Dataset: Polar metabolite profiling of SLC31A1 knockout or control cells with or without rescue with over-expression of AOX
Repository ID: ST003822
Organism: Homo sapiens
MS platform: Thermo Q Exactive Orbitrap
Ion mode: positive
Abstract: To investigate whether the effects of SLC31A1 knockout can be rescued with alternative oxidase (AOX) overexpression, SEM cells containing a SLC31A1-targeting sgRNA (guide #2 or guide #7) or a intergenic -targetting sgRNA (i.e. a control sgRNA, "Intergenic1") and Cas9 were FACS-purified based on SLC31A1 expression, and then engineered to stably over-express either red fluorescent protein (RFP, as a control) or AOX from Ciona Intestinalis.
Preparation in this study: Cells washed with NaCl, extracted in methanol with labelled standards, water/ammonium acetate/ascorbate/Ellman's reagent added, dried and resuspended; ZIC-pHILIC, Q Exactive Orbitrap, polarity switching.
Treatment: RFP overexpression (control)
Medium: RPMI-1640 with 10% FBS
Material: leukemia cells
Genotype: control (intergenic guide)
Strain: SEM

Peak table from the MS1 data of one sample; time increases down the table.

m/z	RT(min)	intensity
148.055	9.87	1.8e5
489.114	9.87	1.7e5
352.122	9.87	1.2e5
332.097	9.87	9.4e4
74.023	9.87	9.4e4
576.175	9.87	7.0e4
214.071	9.87	6.8e4
95.006	9.87	5.9e4
290.086	9.87	5.8e4
310.112	9.87	5.8e4
107.008	9.87	5.7e4
142.050	9.87	4.9e4
184.027	9.87	4.7e4
228.050	9.87	4.5e4
347.096	9.90	3.3e5
472.128	9.90	3.0e5
506.013	9.90	2.0e5
320.108	9.90	1.5e5
405.008	9.90	1.3e5
160.060	9.90	1.1e5
235.056	9.90	1.1e5
509.042	9.90	9.4e4
212.043	9.90	8.3e4
320.060	9.90	7.3e4
338.118	9.90	6.0e4
488.003	9.90	5.7e4
460.203	9.90	4.9e4
146.045	9.90	4.7e4
139.050	9.90	4.5e4
224.076	9.92	1.8e5
410.128	9.92	1.4e5
306.081	9.92	1.3e5
357.080	9.92	1.3e5
263.087	9.92	1.2e5
167.068	9.92	1.2e5
247.093	9.92	1.1e5
230.140	9.92	1.1e5
96.044	9.92	9.7e4
242.066	9.92	8.9e4
154.044	9.92	6.3e4
